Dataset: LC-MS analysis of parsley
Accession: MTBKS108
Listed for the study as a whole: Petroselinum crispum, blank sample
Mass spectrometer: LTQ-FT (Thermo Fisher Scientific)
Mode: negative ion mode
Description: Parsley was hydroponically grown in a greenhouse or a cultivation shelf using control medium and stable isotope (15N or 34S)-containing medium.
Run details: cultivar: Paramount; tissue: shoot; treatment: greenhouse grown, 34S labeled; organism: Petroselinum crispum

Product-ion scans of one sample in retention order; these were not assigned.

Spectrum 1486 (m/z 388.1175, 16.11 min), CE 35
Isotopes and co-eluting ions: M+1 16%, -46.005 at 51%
strong (>30%): 342.1619
medium (5-30%): 341.2180

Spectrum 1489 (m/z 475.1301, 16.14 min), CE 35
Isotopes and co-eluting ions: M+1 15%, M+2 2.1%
strong (>30%): 459.5287 458.1318 431.9984 389.1248
medium (5-30%): 446.7185 413.9358 395.8337 387.9396 377.8342 371.9480 371.0577 369.8280 343.2091 342.0545 326.0457 325.2770 281.8746 241.9751 192.0670 133.0797
weak (<5%): 439.8827 429.9428 211.0564

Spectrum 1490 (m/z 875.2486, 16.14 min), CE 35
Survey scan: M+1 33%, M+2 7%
strong (>30%): 646.2451 480.7236

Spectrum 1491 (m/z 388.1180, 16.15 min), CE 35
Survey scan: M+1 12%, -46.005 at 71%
strong (>30%): 342.1923
medium (5-30%): 341.1530

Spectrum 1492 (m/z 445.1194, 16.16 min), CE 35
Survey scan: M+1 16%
strong (>30%): 427.0309 341.1263
medium (5-30%): 399.3446 355.1570 344.1632 312.9135 253.0423 151.0322
weak (<5%): 425.1386 359.2054 344.8979 297.3094 209.0799 191.1764

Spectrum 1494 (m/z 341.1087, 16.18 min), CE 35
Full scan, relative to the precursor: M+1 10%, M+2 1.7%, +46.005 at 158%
strong (>30%): 178.9877
medium (5-30%): 160.9690 143.0497 130.9714 119.0225 112.9730 101.0237
weak (<5%): 295.0789 281.0861 149.0156 125.0739

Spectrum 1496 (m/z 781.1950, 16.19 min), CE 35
strong (>30%): 439.0895
medium (5-30%): 645.0779 436.8290 421.2164
weak (<5%): 589.2263 340.4125 316.7311 230.7589

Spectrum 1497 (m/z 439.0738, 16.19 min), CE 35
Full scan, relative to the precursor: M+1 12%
strong (>30%): 334.8572 304.8993 191.1565
medium (5-30%): 421.1234 393.0815 341.1643 332.9885 290.9999 276.8362 258.9401
weak (<5%): 421.7508 410.3512 403.2340 274.8020 272.7196 131.1758

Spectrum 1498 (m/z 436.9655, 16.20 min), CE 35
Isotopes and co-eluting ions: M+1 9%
strong (>30%): 418.9030 333.0229
medium (5-30%): 400.9576 315.0483 228.9786
weak (<5%): 302.8105 258.9930 257.7853 200.9700

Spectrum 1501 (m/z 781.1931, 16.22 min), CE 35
strong (>30%): 439.0031
medium (5-30%): 763.1465 588.9215 483.1310 334.9717
weak (<5%): 605.4119 514.9185 396.8284 376.7576 359.0423 231.0394

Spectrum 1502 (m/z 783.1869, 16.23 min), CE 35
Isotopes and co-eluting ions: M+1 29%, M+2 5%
strong (>30%): 685.1060 590.8687 441.1561
medium (5-30%): 440.0115

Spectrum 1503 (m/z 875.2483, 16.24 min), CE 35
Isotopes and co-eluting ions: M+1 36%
strong (>30%): 730.1247 400.2170

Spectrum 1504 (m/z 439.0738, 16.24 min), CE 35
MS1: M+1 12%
strong (>30%): 421.0473 334.9047 305.0295 258.9787 191.0423
medium (5-30%): 393.6511 378.9968 376.8160 341.2076 317.1565 314.8692 307.0949 277.2105 257.0126 247.0265 230.9057 228.7941
weak (<5%): 339.2759 321.1200 262.9805 203.0603 201.1831

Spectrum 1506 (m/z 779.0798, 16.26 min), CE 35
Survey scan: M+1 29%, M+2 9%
strong (>30%): 587.3474 436.8991 333.0356
medium (5-30%): 718.6663 586.5974

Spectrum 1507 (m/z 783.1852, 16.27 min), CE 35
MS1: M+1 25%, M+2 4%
strong (>30%): 685.0231 667.1333 570.8064 440.9875
medium (5-30%): 683.1796 590.9534 588.9073 440.3333 369.0772

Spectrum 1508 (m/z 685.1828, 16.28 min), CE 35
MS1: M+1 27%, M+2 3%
strong (>30%): 667.1979
medium (5-30%): 625.1537 581.2239 539.1927 521.2191 363.1274 345.0839 343.1000 321.2113
weak (<5%): 437.2161 302.9409 238.9656 217.0595

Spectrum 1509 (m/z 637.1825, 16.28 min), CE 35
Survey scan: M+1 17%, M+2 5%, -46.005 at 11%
strong (>30%): 503.3517 444.9789 295.0702
medium (5-30%): 607.2330 591.0502 533.5539 463.1469 461.0220 449.1453 293.3261

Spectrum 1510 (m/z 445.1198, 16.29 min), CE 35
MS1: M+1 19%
strong (>30%): 427.0169 340.9815
medium (5-30%): 383.1407 355.0302 344.7921 313.3548 265.0893 253.1789 191.1402
weak (<5%): 399.1504 361.3713 259.1720 236.9544

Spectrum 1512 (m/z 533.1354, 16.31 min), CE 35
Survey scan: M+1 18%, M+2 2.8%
strong (>30%): 191.0356

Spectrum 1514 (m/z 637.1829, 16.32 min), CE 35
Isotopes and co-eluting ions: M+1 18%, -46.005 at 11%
strong (>30%): 503.3534 446.7427 445.0835 295.2255
medium (5-30%): 590.8289 460.8271 454.9998 442.8965 328.7158

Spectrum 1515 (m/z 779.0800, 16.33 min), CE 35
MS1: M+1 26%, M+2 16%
strong (>30%): 746.4680 719.4738 437.0443 332.8262
medium (5-30%): 737.2724 614.0364 547.2114 529.1308 436.2870 274.9612

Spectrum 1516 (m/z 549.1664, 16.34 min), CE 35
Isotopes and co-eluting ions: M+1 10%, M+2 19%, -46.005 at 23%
strong (>30%): 503.2485
medium (5-30%): 323.1467 207.0296
weak (<5%): 415.0511

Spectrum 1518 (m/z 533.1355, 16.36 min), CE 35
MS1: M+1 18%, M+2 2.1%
strong (>30%): 191.0721

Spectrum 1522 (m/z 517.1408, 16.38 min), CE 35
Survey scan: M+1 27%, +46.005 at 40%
strong (>30%): 175.0027
medium (5-30%): 475.2275 426.9802 419.2850 402.9767 342.8914 293.1884
weak (<5%): 456.9836

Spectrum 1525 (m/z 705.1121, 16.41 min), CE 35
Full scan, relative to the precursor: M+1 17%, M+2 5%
strong (>30%): 512.9432 362.8627
medium (5-30%): 686.1259 635.1325 616.8093 615.2701 606.2693 605.1537 531.2087 527.9908 512.1179 495.0893 445.3928 344.9184 258.9022
weak (<5%): 686.7323

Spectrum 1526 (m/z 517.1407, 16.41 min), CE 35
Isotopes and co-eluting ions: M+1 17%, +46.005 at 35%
strong (>30%): 383.1033 345.2047 337.0068 174.9896
medium (5-30%): 475.0003 426.9182 401.2064 381.0079 343.0048 341.1050 319.0151 191.0234

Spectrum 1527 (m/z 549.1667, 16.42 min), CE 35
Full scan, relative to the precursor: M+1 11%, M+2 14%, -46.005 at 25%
strong (>30%): 503.1201
medium (5-30%): 207.1998
weak (<5%): 323.0034

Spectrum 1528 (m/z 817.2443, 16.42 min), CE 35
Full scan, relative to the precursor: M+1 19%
strong (>30%): 645.2883 474.9066 474.0920
medium (5-30%): 798.3648 623.8608 458.7247 429.8787 413.1725

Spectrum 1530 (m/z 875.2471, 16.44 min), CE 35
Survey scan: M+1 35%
strong (>30%): 777.1964

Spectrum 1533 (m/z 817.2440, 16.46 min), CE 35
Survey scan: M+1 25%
strong (>30%): 719.3370 645.2416 474.8958
medium (5-30%): 640.6232 625.2077 473.8856 457.1411 371.0476
